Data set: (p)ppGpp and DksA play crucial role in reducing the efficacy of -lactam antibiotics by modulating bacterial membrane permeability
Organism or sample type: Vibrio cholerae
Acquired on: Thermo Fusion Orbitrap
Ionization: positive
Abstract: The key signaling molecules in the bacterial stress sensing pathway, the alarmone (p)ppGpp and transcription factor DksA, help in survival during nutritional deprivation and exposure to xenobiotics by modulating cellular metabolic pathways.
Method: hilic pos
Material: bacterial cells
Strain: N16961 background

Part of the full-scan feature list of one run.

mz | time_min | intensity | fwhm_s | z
496.3036 | 1.37 | 3.8e4 | 7 | -
648.3804 | 1.37 | 3.7e4 | 5 | -
365.1572 | 1.37 | 3.7e4 | 7 | -
393.2400 | 1.37 | 3.6e4 | 9 | -
260.2585 | 1.37 | 3.5e4 | 5 | -
682.8737 | 1.37 | 3.5e4 | 7 | 2
572.8080 | 1.37 | 3.0e4 | 5 | -
692.4067 | 1.37 | 2.8e4 | 5 | -
760.4619 | 1.37 | 2.8e4 | 5 | -
409.1835 | 1.37 | 2.7e4 | 5 | -
638.8473 | 1.37 | 2.7e4 | 7 | -
497.2364 | 1.37 | 2.6e4 | 7 | -
428.2774 | 1.37 | 2.4e4 | 9 | -
872.5433 | 1.37 | 2.4e4 | 12 | -
474.2908 | 1.37 | 1.5e4 | 12 | -
528.1890 | 1.40 | 6.6e4 | 7 | -
300.2018 | 1.40 | 5.0e4 | 16 | -
518.3172 | 1.40 | 4.6e4 | 7 | -
321.1311 | 1.40 | 4.2e4 | 9 | -
442.2565 | 1.40 | 4.0e4 | 7 | -
660.8603 | 1.40 | 3.6e4 | 7 | -
616.8339 | 1.40 | 3.3e4 | 7 | 2
502.2907 | 1.40 | 3.3e4 | 7 | -
316.1757 | 1.40 | 3.1e4 | 14 | -
514.2306 | 1.40 | 2.5e4 | 5 | -
556.2203 | 1.43 | 4.1e4 | 7 | -
239.1489 | 1.43 | 3.8e4 | 12 | -
378.2154 | 1.43 | 3.6e4 | 12 | -
165.0509 | 1.43 | 3.3e4 | 23 | -
277.1047 | 1.43 | 3.0e4 | 12 | -
215.2230 | 1.43 | 2.8e4 | 12 | -
174.1601 | 1.43 | 2.4e4 | 23 | -
158.0125 | 1.43 | 1.9e4 | 27 | -
203.2230 | 1.43 | 1.6e4 | 7 | -
566.4277 | 1.46 | 4.7e4 | 9 | -
233.0786 | 1.46 | 4.5e4 | 12 | -
316.2232 | 1.46 | 4.1e4 | 14 | -
285.2286 | 1.46 | 3.9e4 | 11 | -
491.2993 | 1.46 | 3.2e4 | 9 | -
313.2139 | 1.46 | 2.8e4 | 28 | -
398.3127 | 1.46 | 2.5e4 | 11 | 3
184.1444 | 1.46 | 9.7e3 | 23 | -
98.9189 | 1.46 | 9.1e3 | 18 | -
764.5436 | 1.46 | 7.5e3 | 11 | -
142.0350 | 1.46 | 7.1e3 | 11 | -
234.9172 | 1.49 | 5.1e4 | 23 | -
195.1227 | 1.49 | 4.8e4 | 18 | -
338.6880 | 1.49 | 4.5e4 | 18 | -
484.5558 | 1.49 | 2.8e4 | 16 | -
218.9433 | 1.49 | 2.6e4 | 28 | -
330.2388 | 1.49 | 1.9e4 | 11 | -
138.0914 | 1.49 | 1.7e4 | 12 | -
289.1414 | 1.49 | 1.5e4 | 19 | -
176.8754 | 1.49 | 1.3e4 | 12 | -
454.6050 | 1.49 | 1.2e4 | 12 | -
79.9899 | 1.49 | 1.2e4 | 21 | -
528.5379 | 1.49 | 1.1e4 | 12 | -
280.1404 | 1.49 | 9.2e3 | 9 | -
124.0870 | 1.49 | 6.5e3 | 9 | -
736.5126 | 1.49 | 6.3e3 | 9 | -
104.9924 | 1.49 | 5.6e3 | 11 | -
114.8939 | 1.52 | 5.7e4 | 21 | -
122.9246 | 1.52 | 3.6e4 | 25 | -
244.7869 | 1.52 | 3.0e4 | 18 | -
318.7196 | 1.52 | 2.9e4 | 18 | -
470.5791 | 1.52 | 2.7e4 | 16 | -
486.5530 | 1.52 | 2.4e4 | 16 | -
408.6261 | 1.52 | 1.9e4 | 14 | -
151.0965 | 1.52 | 1.6e4 | 21 | -
120.9663 | 1.52 | 1.6e4 | 28 | -
164.9351 | 1.52 | 1.4e4 | 11 | -
542.5144 | 1.52 | 1.4e4 | 14 | -
220.9015 | 1.52 | 1.2e4 | 16 | -
546.5090 | 1.52 | 1.1e4 | 12 | -
452.6078 | 1.52 | 1.1e4 | 14 | -
441.3072 | 1.52 | 8.7e3 | 11 | -
75.0999 | 1.52 | 6.8e3 | 41 | -
416.6157 | 1.52 | 6.3e3 | 9 | -
548.5065 | 1.52 | 6.1e3 | 12 | -
192.1747 | 1.52 | 5.9e3 | 11 | -
123.0554 | 1.55 | 7.3e4 | 14 | -
138.9384 | 1.55 | 3.7e4 | 30 | -
231.0994 | 1.55 | 3.1e4 | 32 | -
297.1327 | 1.55 | 2.9e4 | 19 | -
396.6466 | 1.55 | 2.7e4 | 16 | -
116.8910 | 1.55 | 2.1e4 | 19 | -
271.1306 | 1.55 | 2.0e4 | 18 | -
236.9153 | 1.55 | 1.2e4 | 16 | -
562.4830 | 1.55 | 1.0e4 | 12 | -
421.6684 | 1.55 | 9.6e3 | 12 | -
184.1808 | 1.55 | 9.1e3 | 11 | -
376.6780 | 1.55 | 8.9e3 | 12 | -
439.6397 | 1.55 | 8.5e3 | 9 | -
435.6450 | 1.55 | 8.0e3 | 11 | -
324.7115 | 1.55 | 7.8e3 | 14 | -
456.6025 | 1.55 | 7.6e3 | 9 | -
199.0012 | 1.55 | 7.5e3 | 18 | -
694.3740 | 1.55 | 7.1e3 | 9 | -
286.8026 | 1.55 | 7.0e3 | 11 | -
887.4550 | 1.55 | 6.5e3 | 11 | -
124.9227 | 1.55 | 6.4e3 | 11 | -
636.4155 | 1.55 | 6.1e3 | 11 | -
316.9203 | 1.55 | 5.5e3 | 12 | -
336.6906 | 1.58 | 7.1e4 | 16 | -
410.6233 | 1.58 | 3.9e4 | 16 | -
412.6206 | 1.58 | 3.2e4 | 16 | -
189.0524 | 1.58 | 2.3e4 | 14 | -
299.1983 | 1.58 | 1.9e4 | 27 | -
414.6180 | 1.58 | 1.7e4 | 14 | -
363.7097 | 1.58 | 1.7e4 | 16 | -
560.4857 | 1.58 | 1.7e4 | 14 | -
289.7769 | 1.58 | 1.7e4 | 14 | -
437.6422 | 1.58 | 1.3e4 | 12 | -
378.6751 | 1.58 | 1.2e4 | 16 | -
558.4883 | 1.58 | 1.2e4 | 12 | -
466.5844 | 1.58 | 1.2e4 | 14 | -
620.4413 | 1.58 | 1.0e4 | 12 | -
347.7358 | 1.58 | 1.0e4 | 12 | -
345.7386 | 1.58 | 9.8e3 | 12 | -
618.4444 | 1.58 | 9.6e3 | 12 | -
134.0812 | 1.58 | 9.5e3 | 12 | -
251.9494 | 1.58 | 7.9e3 | 9 | -
420.3191 | 1.58 | 7.6e3 | 9 | -
634.4183 | 1.58 | 7.6e3 | 11 | -
569.5336 | 1.58 | 7.1e3 | 9 | -
474.5739 | 1.58 | 6.3e3 | 11 | -
883.4607 | 1.58 | 5.8e3 | 7 | -
306.7400 | 1.58 | 5.6e3 | 14 | -
108.0557 | 1.58 | 5.5e3 | 9 | -
334.6934 | 1.61 | 4.6e4 | 18 | -
394.6493 | 1.61 | 3.6e4 | 16 | -
139.9148 | 1.61 | 2.6e4 | 14 | -
468.5818 | 1.61 | 2.4e4 | 16 | -
287.7798 | 1.61 | 2.0e4 | 14 | -
340.6855 | 1.61 | 2.0e4 | 16 | -
392.6519 | 1.61 | 1.9e4 | 14 | -
213.8473 | 1.61 | 1.6e4 | 14 | -
69.0449 | 1.61 | 1.2e4 | 14 | -
482.5586 | 1.61 | 1.1e4 | 14 | -
380.6725 | 1.61 | 1.0e4 | 14 | -
268.8315 | 1.61 | 9.0e3 | 9 | -
495.6009 | 1.61 | 7.6e3 | 11 | -
497.5981 | 1.61 | 6.7e3 | 11 | -
632.4213 | 1.61 | 6.2e3 | 11 | -
908.3838 | 1.61 | 6.2e3 | 9 | -
670.4679 | 1.61 | 6.0e3 | 11 | -
99.0806 | 1.61 | 6.0e3 | 16 | -
262.7580 | 1.64 | 7.4e4 | 18 | -
260.7609 | 1.64 | 6.4e4 | 18 | -
320.7167 | 1.64 | 3.9e4 | 18 | -
264.7555 | 1.64 | 3.4e4 | 18 | -
246.7840 | 1.64 | 2.9e4 | 19 | -
188.8253 | 1.64 | 2.1e4 | 19 | -
472.5764 | 1.64 | 1.8e4 | 14 | -
488.5507 | 1.64 | 1.6e4 | 12 | -
544.5117 | 1.64 | 1.6e4 | 18 | -
261.0737 | 1.64 | 1.5e4 | 9 | -
361.7124 | 1.64 | 1.4e4 | 12 | -
273.0736 | 1.64 | 1.3e4 | 9 | -
248.7813 | 1.64 | 1.3e4 | 16 | -
304.7428 | 1.64 | 1.1e4 | 14 | -
271.8061 | 1.64 | 1.0e4 | 11 | -
245.0996 | 1.64 | 9.4e3 | 11 | -
266.7531 | 1.64 | 8.9e3 | 12 | -
423.6658 | 1.64 | 8.0e3 | 11 | -
365.7072 | 1.64 | 7.9e3 | 11 | -
297.2402 | 1.64 | 7.1e3 | 21 | -
882.4990 | 1.64 | 7.0e3 | 19 | -
215.8447 | 1.64 | 6.9e3 | 11 | -
622.4386 | 1.64 | 5.6e3 | 11 | -
402.3942 | 1.67 | 6.6e4 | 9 | 1
400.3786 | 1.67 | 6.5e4 | 11 | 1
186.8283 | 1.67 | 3.4e4 | 19 | -
322.7139 | 1.67 | 2.7e4 | 18 | -
96.9219 | 1.67 | 2.4e4 | 23 | -
170.8543 | 1.67 | 1.3e4 | 14 | -
864.5279 | 1.67 | 1.2e4 | 12 | -
885.4574 | 1.67 | 9.2e3 | 16 | -
841.6015 | 1.67 | 9.1e3 | 16 | -
880.5024 | 1.67 | 8.0e3 | 19 | -
868.5231 | 1.67 | 6.7e3 | 12 | -
863.5666 | 1.67 | 6.4e3 | 9 | -
354.3367 | 1.70 | 3.7e4 | 9 | -
817.7139 | 1.70 | 3.3e4 | 7 | -
819.7108 | 1.70 | 3.0e4 | 7 | -
815.7167 | 1.70 | 2.1e4 | 11 | -
838.6428 | 1.70 | 1.8e4 | 12 | -
803.7369 | 1.70 | 1.8e4 | 11 | -
821.7081 | 1.70 | 1.6e4 | 9 | -
836.6461 | 1.70 | 1.5e4 | 18 | -
840.6407 | 1.70 | 1.5e4 | 9 | -
845.5966 | 1.70 | 1.5e4 | 7 | -
824.6665 | 1.70 | 1.2e4 | 12 | -
418.3891 | 1.70 | 1.2e4 | 9 | -
861.5699 | 1.70 | 1.2e4 | 14 | -
328.3211 | 1.70 | 1.1e4 | 7 | -
859.5726 | 1.70 | 1.0e4 | 14 | -
857.5749 | 1.70 | 9.8e3 | 18 | -
822.6687 | 1.70 | 9.2e3 | 14 | -
430.2436 | 1.70 | 8.2e3 | 16 | -
285.0982 | 1.70 | 7.3e3 | 14 | -
843.5984 | 1.70 | 7.2e3 | 16 | -
286.1031 | 1.70 | 6.3e3 | 11 | -
199.2056 | 1.70 | 5.6e3 | 14 | -
192.1594 | 1.73 | 7.2e4 | 16 | 1
775.8551 | 1.73 | 7.1e4 | 7 | -
777.8523 | 1.73 | 6.0e4 | 7 | -
773.8580 | 1.73 | 5.8e4 | 7 | -
796.7845 | 1.73 | 4.1e4 | 7 | -
798.7816 | 1.73 | 3.8e4 | 7 | -
794.7870 | 1.73 | 3.4e4 | 7 | -
779.8491 | 1.73 | 3.3e4 | 7 | -
846.4426 | 1.73 | 2.9e4 | 11 | -
760.9168 | 1.73 | 2.6e4 | 10 | -
349.0546 | 1.73 | 2.4e4 | 9 | -
800.7788 | 1.73 | 2.1e4 | 7 | -
759.8812 | 1.73 | 1.9e4 | 7 | -
258.2793 | 1.73 | 1.7e4 | 10 | -
792.7901 | 1.73 | 1.6e4 | 7 | -
176.0376 | 1.73 | 1.5e4 | 23 | -
300.2897 | 1.73 | 1.5e4 | 10 | -
748.9347 | 1.73 | 1.5e4 | 9 | -
781.8463 | 1.73 | 1.0e4 | 9 | -
842.6378 | 1.73 | 9.1e3 | 9 | -
215.1254 | 1.73 | 7.9e3 | 7 | -
269.0996 | 1.73 | 7.8e3 | 25 | -
502.2438 | 1.73 | 7.5e3 | 10 | -
187.1264 | 1.73 | 6.8e3 | 19 | -
112.0506 | 1.73 | 6.3e3 | 16 | -
758.9198 | 1.76 | 5.3e4 | 9 | -
750.9315 | 1.76 | 3.8e4 | 9 | -
390.3578 | 1.76 | 2.5e4 | 9 | -
738.9514 | 1.76 | 1.5e4 | 9 | -
360.3473 | 1.76 | 1.1e4 | 7 | -
892.0067 | 1.76 | 1.0e4 | 10 | -
118.1227 | 1.76 | 7.7e3 | 86 | -
282.2791 | 1.76 | 6.3e3 | 33 | -
255.2433 | 1.76 | 5.7e3 | 25 | -
288.2896 | 1.78 | 6.8e4 | 10 | 1
335.2540 | 1.78 | 6.1e4 | 14 | 1
274.2170 | 1.78 | 4.8e4 | 10 | 3
300.9136 | 1.78 | 2.2e4 | 12 | -
736.9903 | 1.78 | 1.5e4 | 26 | -
894.0049 | 1.78 | 1.2e4 | 14 | -
127.0503 | 1.78 | 1.1e4 | 16 | -
274.7743 | 1.78 | 6.9e3 | 7 | -
452.3219 | 1.78 | 6.9e3 | 26 | -
337.3144 | 1.78 | 6.2e3 | 16 | -
273.0713 | 1.81 | 6.4e4 | 12 | -
275.4851 | 1.81 | 6.3e4 | 9 | -
272.2589 | 1.81 | 3.7e4 | 14 | -
312.1020 | 1.81 | 3.5e4 | 28 | -
342.3731 | 1.81 | 3.4e4 | 12 | 1
150.0550 | 1.81 | 2.8e4 | 14 | -
343.2956 | 1.81 | 2.4e4 | 9 | -
277.2816 | 1.81 | 1.6e4 | 9 | -
90.0551 | 1.81 | 1.3e4 | 14 | -
348.5151 | 1.81 | 1.2e4 | 23 | -
534.2910 | 1.81 | 1.0e4 | 28 | -
276.4947 | 1.81 | 9.4e3 | 10 | -
617.1946 | 1.81 | 6.5e3 | 10 | -
448.2541 | 1.81 | 6.1e3 | 26 | -
274.2193 | 1.84 | 6.9e4 | 7 | 1
274.3316 | 1.84 | 5.5e4 | 10 | -
230.2479 | 1.84 | 4.4e4 | 14 | -
274.3268 | 1.84 | 4.3e4 | 7 | -
274.3180 | 1.84 | 3.4e4 | 10 | -
372.3473 | 1.84 | 3.4e4 | 12 | -
256.2637 | 1.84 | 1.7e4 | 12 | -
192.1747 | 1.84 | 9.4e3 | 33 | -
154.0862 | 1.84 | 6.7e3 | 12 | -
567.5177 | 1.84 | 6.3e3 | 19 | -
260.2585 | 1.87 | 5.6e4 | 12 | 1
170.0812 | 1.87 | 3.0e4 | 18 | -
158.0812 | 1.87 | 2.3e4 | 28 | -
158.9811 | 1.87 | 5.7e3 | 16 | -
314.3418 | 1.90 | 5.7e4 | 12 | 1
176.0917 | 1.90 | 3.3e4 | 16 | -
884.5381 | 1.90 | 2.7e4 | 21 | -
334.2953 | 1.90 | 1.2e4 | 12 | -
349.5136 | 1.90 | 1.2e4 | 18 | -
246.2915 | 1.90 | 8.4e3 | 11 | -
470.5583 | 1.93 | 1.9e4 | 14 | -
566.5192 | 1.93 | 1.3e4 | 21 | -
247.2730 | 1.93 | 1.1e4 | 14 | -
245.2193 | 1.93 | 1.1e4 | 11 | -
148.0969 | 1.93 | 1.0e4 | 12 | -
113.0347 | 1.93 | 7.6e3 | 16 | -
244.2272 | 1.93 | 6.9e3 | 11 | -
292.2197 | 1.93 | 6.5e3 | 11 | -
360.9772 | 1.96 | 5.2e4 | 32 | -
121.0397 | 1.96 | 4.9e4 | 23 | -
119.0856 | 1.96 | 3.0e4 | 9 | -
720.0191 | 1.96 | 1.8e4 | 25 | -
376.3423 | 1.96 | 1.2e4 | 12 | -
246.1949 | 1.96 | 1.1e4 | 18 | -
400.2119 | 1.96 | 9.5e3 | 58 | -
197.9728 | 1.96 | 9.5e3 | 23 | -
494.3240 | 1.96 | 9.4e3 | 9 | -
456.5188 | 1.96 | 8.6e3 | 18 | -
876.5705 | 1.96 | 7.5e3 | 9 | -
739.9875 | 1.99 | 6.9e4 | 26 | -
716.0255 | 1.99 | 2.2e4 | 23 | -
882.5417 | 1.99 | 2.1e4 | 18 | -
356.9826 | 1.99 | 2.0e4 | 19 | -
721.5343 | 1.99 | 1.7e4 | 23 | -
311.5487 | 1.99 | 1.6e4 | 14 | -
981.0788 | 1.99 | 1.5e4 | 12 | 1
482.3244 | 1.99 | 1.5e4 | 7 | -
303.9793 | 1.99 | 1.5e4 | 21 | -
881.5426 | 1.99 | 1.4e4 | 19 | -
558.0515 | 1.99 | 1.4e4 | 14 | -
247.0733 | 1.99 | 8.4e3 | 9 | -
555.5544 | 1.99 | 8.1e3 | 12 | -
249.0704 | 1.99 | 7.6e3 | 14 | -
678.9966 | 1.99 | 7.3e3 | 14 | -
147.0765 | 1.99 | 5.9e3 | 16 | -
605.0636 | 2.02 | 7.0e4 | 16 | 1
395.0477 | 2.02 | 5.6e4 | 16 | -
181.0376 | 2.02 | 5.6e4 | 16 | -
232.0438 | 2.02 | 5.3e4 | 14 | -
230.0468 | 2.02 | 4.6e4 | 14 | -
564.5220 | 2.02 | 3.9e4 | 23 | -
344.0414 | 2.02 | 3.1e4 | 14 | -
664.0575 | 2.02 | 2.6e4 | 14 | -
722.5331 | 2.02 | 2.6e4 | 23 | -
450.0479 | 2.02 | 2.6e4 | 14 | -
305.9764 | 2.02 | 2.5e4 | 18 | -
741.9844 | 2.02 | 2.4e4 | 26 | -
194.0700 | 2.02 | 2.0e4 | 14 | -
821.0704 | 2.02 | 1.9e4 | 12 | -
196.0671 | 2.02 | 1.7e4 | 14 | -
367.5475 | 2.02 | 1.6e4 | 16 | -
553.5574 | 2.02 | 1.6e4 | 11 | -
91.9665 | 2.02 | 1.5e4 | 21 | -
823.0676 | 2.02 | 1.4e4 | 11 | -
291.0381 | 2.02 | 1.4e4 | 12 | -
518.2645 | 2.02 | 1.4e4 | 12 | -
199.9699 | 2.02 | 1.4e4 | 23 | -
505.0482 | 2.02 | 1.3e4 | 14 | -
286.0441 | 2.02 | 9.8e3 | 9 | -
284.0471 | 2.02 | 9.3e3 | 9 | -
654.0735 | 2.02 | 9.3e3 | 12 | -
377.0138 | 2.02 | 9.1e3 | 9 | -
519.9865 | 2.02 | 8.8e3 | 19 | -
276.2534 | 2.02 | 8.6e3 | 120 | -
311.2582 | 2.02 | 8.5e3 | 14 | -
978.0825 | 2.02 | 8.3e3 | 12 | -
725.0497 | 2.02 | 8.2e3 | 12 | -
252.9732 | 2.02 | 8.0e3 | 12 | -
880.5446 | 2.02 | 7.7e3 | 23 | -
183.0347 | 2.02 | 7.4e3 | 9 | -
517.9896 | 2.02 | 7.2e3 | 19 | -
524.5601 | 2.02 | 6.9e3 | 9 | -
815.0795 | 2.02 | 6.3e3 | 7 | -
163.1230 | 2.02 | 6.0e3 | 7 | -
289.0411 | 2.05 | 7.3e4 | 14 | -
872.0765 | 2.05 | 7.0e4 | 16 | -
658.0667 | 2.05 | 6.1e4 | 16 | 1
871.0779 | 2.05 | 5.3e4 | 12 | -
662.0606 | 2.05 | 4.6e4 | 16 | -
389.0564 | 2.05 | 4.4e4 | 12 | -
503.0511 | 2.05 | 4.2e4 | 16 | -
339.0487 | 2.05 | 4.0e4 | 18 | -
365.5505 | 2.05 | 3.9e4 | 14 | -
728.0052 | 2.05 | 3.5e4 | 26 | -
88.0637 | 2.05 | 3.5e4 | 14 | -
472.5556 | 2.05 | 3.4e4 | 12 | -
473.5541 | 2.05 | 3.4e4 | 12 | -
442.0597 | 2.05 | 3.4e4 | 16 | 1
495.0629 | 2.05 | 3.2e4 | 14 | -
870.0797 | 2.05 | 3.1e4 | 16 | -
364.5519 | 2.05 | 3.1e4 | 14 | -
656.0696 | 2.05 | 3.1e4 | 14 | -
366.5490 | 2.05 | 3.0e4 | 16 | -
723.5317 | 2.05 | 2.9e4 | 18 | -
471.5570 | 2.05 | 2.7e4 | 14 | -
724.5297 | 2.05 | 2.7e4 | 23 | -
718.0222 | 2.05 | 2.7e4 | 23 | -
234.0409 | 2.05 | 2.7e4 | 16 | -
418.5537 | 2.05 | 2.5e4 | 14 | -
725.5286 | 2.05 | 2.5e4 | 23 | 1
392.0520 | 2.05 | 2.3e4 | 9 | -
549.0648 | 2.05 | 2.2e4 | 16 | -
71.0372 | 2.05 | 2.2e4 | 14 | -
417.5552 | 2.05 | 2.2e4 | 12 | -
337.0517 | 2.05 | 2.1e4 | 16 | -
397.0448 | 2.05 | 2.1e4 | 12 | -
819.0737 | 2.05 | 2.0e4 | 12 | -
474.5526 | 2.05 | 1.8e4 | 14 | 1
611.0544 | 2.05 | 1.7e4 | 12 | -
307.9736 | 2.05 | 1.7e4 | 16 | -
560.5279 | 2.05 | 1.6e4 | 21 | -
341.0454 | 2.05 | 1.6e4 | 14 | -
420.5508 | 2.05 | 1.6e4 | 16 | -
312.5472 | 2.05 | 1.5e4 | 14 | -
979.0815 | 2.05 | 1.3e4 | 14 | -
817.0764 | 2.05 | 1.3e4 | 12 | -
874.5738 | 2.05 | 1.3e4 | 14 | -
552.5589 | 2.05 | 1.3e4 | 12 | -
